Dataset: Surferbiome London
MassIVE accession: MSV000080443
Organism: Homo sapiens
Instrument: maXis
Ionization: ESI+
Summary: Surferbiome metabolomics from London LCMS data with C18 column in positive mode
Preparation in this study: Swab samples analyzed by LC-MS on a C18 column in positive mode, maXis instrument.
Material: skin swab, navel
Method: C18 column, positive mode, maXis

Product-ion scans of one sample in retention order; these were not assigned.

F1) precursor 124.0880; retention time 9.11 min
124.0878 999
83.0647 47
107.0514 45
106.0705 43
92.0535 41
116.9751 27

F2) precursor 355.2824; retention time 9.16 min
355.2846 999
353.2727 237
310.3198 199
138.1329 196
96.0967 193
322.2509 160
190.9038 155
184.0937 144
195.1264 124
157.1217 121
230.1419 116
353.0835 108
107.0146 105
233.0643 105
308.1176 94
314.1908 91
315.1005 88
199.9683 86
334.9962 72
257.2153 55
351.9603 22

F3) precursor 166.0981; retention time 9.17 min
124.0868 999
166.0997 660
121.0632 440
154.0620 410
125.0633 238
149.0648 161
128.8621 143
123.0728 113

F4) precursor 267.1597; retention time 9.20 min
267.1560 999
179.1137 188
129.9791 156
99.0780 141
249.1481 139
190.0011 136
201.0152 126
167.9570 119
192.1526 119
231.1531 116
204.1444 111
179.0764 109
171.1121 106
95.0434 101
140.9081 101
178.9993 101
250.1515 99
184.8874 92
129.9225 87
183.1023 79
249.1810 74
264.0053 30
186.1165 25

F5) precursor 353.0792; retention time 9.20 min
351.2160 999
353.0766 190
329.7555 143
109.1001 132
210.0805 112
311.2412 112
313.1871 112
116.0954 110
215.1266 104
91.0342 95
235.1353 95
216.9176 91
334.2032 91
94.8671 89
239.1639 84
214.0987 82
335.2288 76
307.2700 74
220.8733 71
330.9044 45
119.1568 41

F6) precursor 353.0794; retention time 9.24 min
351.2145 999
353.0776 324
334.3053 159
160.9850 151
231.0748 151
226.0769 148
301.6927 131
275.1906 128
223.1275 123
330.0122 120
261.1581 112
219.1016 106
333.2122 84
283.1518 81
283.1919 78
293.1089 75
187.0046 70
245.0564 59
299.2325 45
207.9482 39

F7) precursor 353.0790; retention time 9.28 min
351.2164 999
176.0725 338
353.0805 333
289.2484 319
351.1103 292
182.1996 274
336.2159 251
351.2891 228
333.2191 210
101.0681 205
219.1720 205
293.1733 201
163.0750 182
267.9736 100
334.3123 68

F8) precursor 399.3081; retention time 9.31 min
399.3084 999
322.3187 132
360.1863 132
179.2282 130
138.0675 124
357.1575 122
355.1824 119
269.9331 117
84.0844 115
337.1134 115
133.1072 109
201.0830 102
323.6798 90
351.1888 90
380.3116 90
397.2590 90
192.8975 88
338.1032 88
397.3739 88
325.1335 85
104.9946 83
263.1535 83
383.3921 83
172.1148 81
272.0765 81
360.2278 81
188.9041 75
233.0825 75

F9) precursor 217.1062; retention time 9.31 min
217.1049 999
95.0841 265
105.0394 258
174.9560 230
181.0318 195
151.9522 187
138.1726 152
80.9497 78

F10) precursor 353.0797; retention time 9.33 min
351.2166 999
333.2112 470
319.2360 383
143.1163 330
108.0765 313
127.1194 308
215.0455 286
168.9223 281
335.2587 281
351.1340 221
124.0873 211
124.9680 211
237.1949 200
163.1058 184
255.1349 184
316.2312 184
313.0120 173
230.1604 108
213.9450 32

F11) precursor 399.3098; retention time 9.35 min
399.3106 999
337.1010 179
130.1562 107
190.9032 102
178.9039 100
370.9771 99
163.0753 95
299.1709 94
272.1589 88
179.1433 87
222.0275 87
368.7597 85
181.0454 83
397.2882 83
372.7864 78
343.1225 77
359.1500 71
318.9767 70
255.1284 68
357.1487 68
367.2534 68
312.3019 66
84.0462 65
243.9470 61
119.0920 60
362.3139 56
295.2026 53
261.9911 34

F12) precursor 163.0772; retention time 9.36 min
163.0751 999
105.0346 619
116.9734 602
106.0382 350
119.9722 280
98.9650 234

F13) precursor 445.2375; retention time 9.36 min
445.2391 999
132.1037 694
443.3342 640
195.0934 193
275.9697 193
315.0868 190
207.9456 181
291.0776 178
354.1758 178
399.2464 178
393.2679 175
163.9650 172
174.1106 172
149.0431 163
164.9822 163
438.0055 160
426.2042 154
149.0601 151
163.0753 148
382.2841 148
133.1074 145
284.0895 145
374.8311 145
390.2108 145
327.2486 142
399.2112 142
130.1568 139
325.0085 136

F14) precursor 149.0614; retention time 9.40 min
149.0595 999
133.0727 179
105.0327 173
131.9582 93
107.9811 87
81.0731 19

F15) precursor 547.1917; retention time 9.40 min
337.1063 999
338.1079 228
233.0798 101
545.3815 87
337.1860 75
414.0492 75
192.9056 74
296.3300 69
81.0337 68
173.1907 66
338.1869 66
193.0215 63
319.1569 61
340.2811 61
305.1386 60
385.1685 59
269.1658 58
488.3705 58
337.0108 56
216.9292 55
525.9185 55
547.1954 54
87.0484 53
340.1308 53
233.0458 52
244.0084 52
339.1129 52
379.2226 52

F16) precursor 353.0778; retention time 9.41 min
351.2125 999
353.0777 807
109.0995 533
125.0254 488
260.2558 466
293.1187 459
153.0936 422
312.8388 414
101.0760 326
351.1255 311
299.1289 303
151.8516 296
268.9571 296
318.3194 252
310.9711 244
322.9610 229
309.9483 222
307.2490 192
334.3012 111
163.0571 44

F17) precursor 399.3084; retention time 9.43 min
399.3026 999
228.1886 169
147.0111 144
222.2609 140
242.9692 138
172.1172 131
289.8232 129
383.2397 129
163.9009 123
359.8802 123
130.1627 117
190.9019 117
234.0878 117
358.3621 111
199.0751 108
145.1036 106
184.8926 106
357.1927 106
376.8687 106
397.2108 106
395.0387 100
191.1096 98
84.0424 92
225.1568 88
353.2326 83
238.0276 81
353.8232 81
303.1510 79

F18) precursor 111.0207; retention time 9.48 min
86.1070 999
88.0054 801
111.0224 801
91.0210 767
100.0137 720
100.9563 639
100.9982 325
104.8561 128

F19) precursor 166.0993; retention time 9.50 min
124.0877 999
166.0996 595
82.9419 168
138.0982 146

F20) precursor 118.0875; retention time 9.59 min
118.0893 999
80.9406 126
76.5939 36
79.6705 18

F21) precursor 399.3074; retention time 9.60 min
399.3060 999
337.0998 142
383.2510 108
121.1045 103
299.1732 102
291.2766 99
307.2347 91
358.1661 91
338.1207 88
381.3038 82
194.0141 80
135.1236 75
231.0953 75
133.0840 72
173.0912 72
249.1367 72
397.3056 72
157.9897 69
357.1436 69
353.2174 68
364.7458 68
394.7658 68
172.1222 66
138.9070 62
142.0760 60
291.2190 59
375.6807 54
277.2117 51

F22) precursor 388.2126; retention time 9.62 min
252.1297 999
127.1481 882
342.2125 778
129.0876 766
372.2405 687
342.7754 648
184.1042 635
357.2377 610
190.9007 597
96.9265 571
227.9574 519
177.1105 506
380.3847 467
233.0791 454
384.4080 454
386.3044 454
349.2686 441
221.0829 415
261.0291 415
331.1537 415
253.0111 402
352.2320 389
384.2053 389
304.2353 376
341.9809 208
210.8763 182

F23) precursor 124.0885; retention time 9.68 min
124.0884 999
103.0685 42
105.9583 36

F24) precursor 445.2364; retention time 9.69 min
443.3338 999
132.1037 585
333.1173 391
132.1253 270
280.7021 270
389.1702 246
130.1550 233
443.0789 233
233.0771 230
179.0714 210
249.1344 204
261.1069 200
188.1046 190
259.0360 187
82.9871 181
133.0982 171
173.1179 167
399.2413 164
389.2649 161
241.1081 154
440.4592 151
224.8801 148
363.2793 141
443.1459 141
232.9189 138
375.9286 128
175.1167 125
441.1103 122

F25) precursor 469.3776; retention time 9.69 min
469.3823 999
116.0524 767
172.1170 663
173.1545 531
421.2365 368
283.1688 345
366.1379 327
211.0905 313
226.9507 304
267.1612 304
287.1904 291
467.8094 286
424.0728 281
261.1147 272
275.2040 272
80.9480 268
242.2825 263
286.0327 250
409.3029 250
231.8764 241
239.1029 241
243.1186 236
130.1552 232
180.9838 232
422.3634 232
467.3366 232
198.0840 227
333.0420 227

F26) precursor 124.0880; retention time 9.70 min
124.0887 999
103.0218 42
93.0423 38
111.9857 36
98.0433 34
95.0898 31
107.0556 31
105.9948 27
105.9600 23
91.0474 15

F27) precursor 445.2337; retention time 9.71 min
443.3320 999
445.2347 899
132.1032 437
130.1597 359
389.1629 275
89.0610 221
261.1447 189
315.0893 175
179.0683 167
233.0825 162
133.1024 154
300.1266 151
234.0877 149
133.1185 140
253.1597 140
443.4007 140
183.2097 138
363.2063 138
261.1093 132
359.0246 132
322.2003 124
222.8718 122
317.8512 122
289.1197 119
95.8862 116
400.2377 116
167.0538 113
343.1608 113

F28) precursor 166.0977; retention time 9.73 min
166.0996 999
124.0879 371
149.0814 219
107.0699 200
125.0697 178
126.1056 165
120.0773 122
148.0904 94
119.1133 69

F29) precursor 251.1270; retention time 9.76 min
251.1267 999
83.0630 314
217.1723 262
150.0905 240
123.0439 236
167.1206 236
122.9822 192
178.1651 179
102.0637 48

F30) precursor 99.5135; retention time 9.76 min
88.0024 999
81.1465 453

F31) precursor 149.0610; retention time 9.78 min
149.0612 999
116.9728 423
105.0334 372
125.9721 255
116.9927 91
134.9646 33

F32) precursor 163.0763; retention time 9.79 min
163.0756 999
105.0356 491

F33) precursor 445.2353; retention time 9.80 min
445.2402 999
443.3343 763
132.1040 370
130.1602 353
315.0988 299
259.0316 296
288.1111 246
361.6675 242
131.1630 239
400.2529 222
82.9893 209
333.1005 195
421.8044 195
220.1478 192
133.1029 185
233.0774 182
238.9986 178
389.1765 178
442.2973 175
362.1856 172
387.1543 172
86.0961 168
100.1174 168
209.1601 168
399.2426 168
258.9947 165
343.1633 165
329.0349 161

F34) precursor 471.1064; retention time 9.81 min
471.1077 999
130.1581 313
116.0561 229
469.3814 195
162.9054 169
180.9967 160
262.1232 160
385.9427 158
228.8896 153
233.0780 144
338.1150 138
173.0972 133
302.0905 122
133.0915 115
337.1022 115
149.1404 109
433.3587 104
106.9511 102
172.1198 100
261.1136 100
216.9505 98
231.1991 98
287.1671 98
405.2195 98
423.3326 98
225.1189 95
98.9196 93
343.1780 93

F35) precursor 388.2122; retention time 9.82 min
82.9544 999
341.1923 897
195.1070 833
371.2365 820
163.0768 781
349.1874 743
93.0712 692
260.1375 679
385.2548 641
255.1980 615
386.2958 615
132.1023 602
347.9923 589
363.0100 576
261.1130 564
386.1879 564
211.0903 538
133.0866 487
217.0349 487
163.0192 461
289.1642 448
349.2691 410
386.1606 410
264.0701 397
335.2582 397
319.2177 384
178.0963 359
369.3014 359

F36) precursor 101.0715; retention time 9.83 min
101.0727 999
100.5091 280
99.9342 255
101.1101 234

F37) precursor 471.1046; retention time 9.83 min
469.3814 999
172.1143 977
471.1040 873
116.0538 543
130.1567 533
130.1719 373
312.1328 373
359.1495 351
131.1598 346
233.0815 346
185.1498 319
104.9762 307
132.1092 307
369.2327 302
431.7908 302
124.1292 297
314.2788 297
255.0614 291
305.1310 291
175.0428 285
177.0870 280
304.0104 280
391.9439 280
162.0385 275
216.9207 269
301.8929 269
252.8155 264
286.0497 264

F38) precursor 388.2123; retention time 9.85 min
388.2066 999
386.1878 645
386.2931 575
208.9153 548
340.9162 513
80.9471 504
233.0673 477
125.1033 469
302.7950 469
133.0843 460
339.3324 460
351.2818 460
223.0888 442
349.1725 433
371.2288 424
341.1747 407
342.7833 398
344.9434 380
352.0833 380
163.0573 336
341.1969 336
93.0693 318
162.9075 318
279.1552 301
257.2248 274
162.0536 256
181.0745 221
383.8747 212

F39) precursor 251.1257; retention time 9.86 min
251.1273 999
192.0205 328
181.1093 323
169.1287 309
215.1851 294
82.9453 260
213.1632 225
189.0871 220
149.0235 201
216.8709 201
164.9743 162
186.0082 29

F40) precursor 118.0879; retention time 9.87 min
118.0870 999
85.9447 186
95.0336 177
79.0066 91

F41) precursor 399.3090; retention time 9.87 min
399.3089 999
315.1214 123
190.9184 119
149.1350 113
256.1259 107
290.1078 107
267.1639 105
217.0435 101
337.1025 101
363.2483 101
299.1668 99
190.9003 95
317.1218 93
354.8037 93
357.1629 93
383.2049 89
397.3260 89
329.2394 83
358.1441 81
190.9073 75
214.8643 73
397.2903 73
300.7988 67
172.1199 63
379.2614 59
214.0463 51
202.9023 44
397.2427 36

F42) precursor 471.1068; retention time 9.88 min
130.1611 999
471.1057 978
116.0548 607
172.1165 586
469.3746 435
469.3852 435
244.8352 419
405.7306 376
233.0829 360
403.1082 349
128.1409 333
237.1178 317
453.3397 306
226.9442 295
337.1228 295
400.8683 295
132.1022 290
179.0259 290
343.1180 290
117.0892 279
191.1262 279
293.1256 279
195.1096 274
265.1503 274
189.0323 269
302.1448 269
469.1982 269
119.0896 263

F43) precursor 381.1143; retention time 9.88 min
335.2834 999
200.8602 926
87.0448 869
213.0702 839
290.1416 796
196.1272 781
172.0416 738
227.9966 738
137.0927 709
291.0939 709
343.1843 695
172.1120 680
379.2309 637
340.1786 608
311.1956 594
265.8982 579
363.1877 564
243.9247 536
365.2325 521
364.3137 507
193.0907 492
363.3051 449
103.9035 434
379.1531 434
233.0823 420
333.2046 362
312.0378 347
366.9707 275

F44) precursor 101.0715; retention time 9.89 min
101.0724 999
101.0041 293
100.5113 270
101.1143 246

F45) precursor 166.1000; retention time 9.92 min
124.0900 999
166.1003 631
125.9502 209
148.0886 190
134.1763 178
126.0908 170
125.0438 159
108.0561 143
126.1399 112

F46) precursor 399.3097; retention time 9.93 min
399.3128 999
361.6833 159
352.8125 157
203.0534 147
149.0314 142
339.1050 140
107.9755 138
232.9023 135
265.1512 133
175.1382 130
357.1551 130
314.9641 128
277.1142 125
169.0441 123
299.2748 118
397.3438 118
397.2939 116
341.2113 113
315.1935 111
204.0687 109
296.3110 109
337.0983 106
339.8833 106
397.1021 106
397.4230 106
218.0884 101
294.2205 101
357.1947 101

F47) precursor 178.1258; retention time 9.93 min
178.1239 999
119.0539 281
159.9959 159
164.1335 129
118.1246 125
91.0517 118
112.8631 106
98.0635 102
158.0582 102
149.1163 99

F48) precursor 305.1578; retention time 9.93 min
305.1600 999
91.0555 834
182.1147 462
213.2483 462
251.1504 454
90.9759 405
258.8192 355
303.1561 339
283.9998 289
229.9167 272
259.8212 272
181.0887 264
277.1407 264
90.0643 50
265.9546 50

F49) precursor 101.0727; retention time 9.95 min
101.0722 999
98.0070 389
97.0092 220
80.0653 184
98.9256 145

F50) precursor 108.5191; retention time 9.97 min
98.0155 999
87.0042 483
96.0105 316
86.0093 279
82.9961 196
99.0131 162
97.0107 129
100.0178 123
97.9156 121
89.0106 112
102.0960 102
99.8965 77
98.0376 56
98.1282 56

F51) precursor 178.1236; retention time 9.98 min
178.1244 999
163.9725 728
119.0498 620
127.9858 481
162.0892 439
125.9883 409
141.9564 403
91.0590 391
154.9417 391
143.9561 373
144.9818 367
142.9592 355
139.9845 343
104.9539 337
162.9914 337
147.9554 331
99.9482 325
145.9577 325
160.9801 313
115.9800 289
121.0633 289
137.9228 271
164.9846 265
111.1335 259
135.9261 259
165.9563 253
139.9637 247
146.9705 247

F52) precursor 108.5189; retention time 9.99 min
87.0048 999
98.0147 488
77.9992 339
96.0097 314
86.0081 179
99.0131 129
95.0121 118
89.9435 87
90.9468 83
105.0153 70
82.9995 66
93.0480 64
104.0351 62
86.0297 61
89.0103 61
97.0106 54
100.0094 54
88.0042 53
89.9675 53
100.1149 51
90.9696 50
81.9362 46
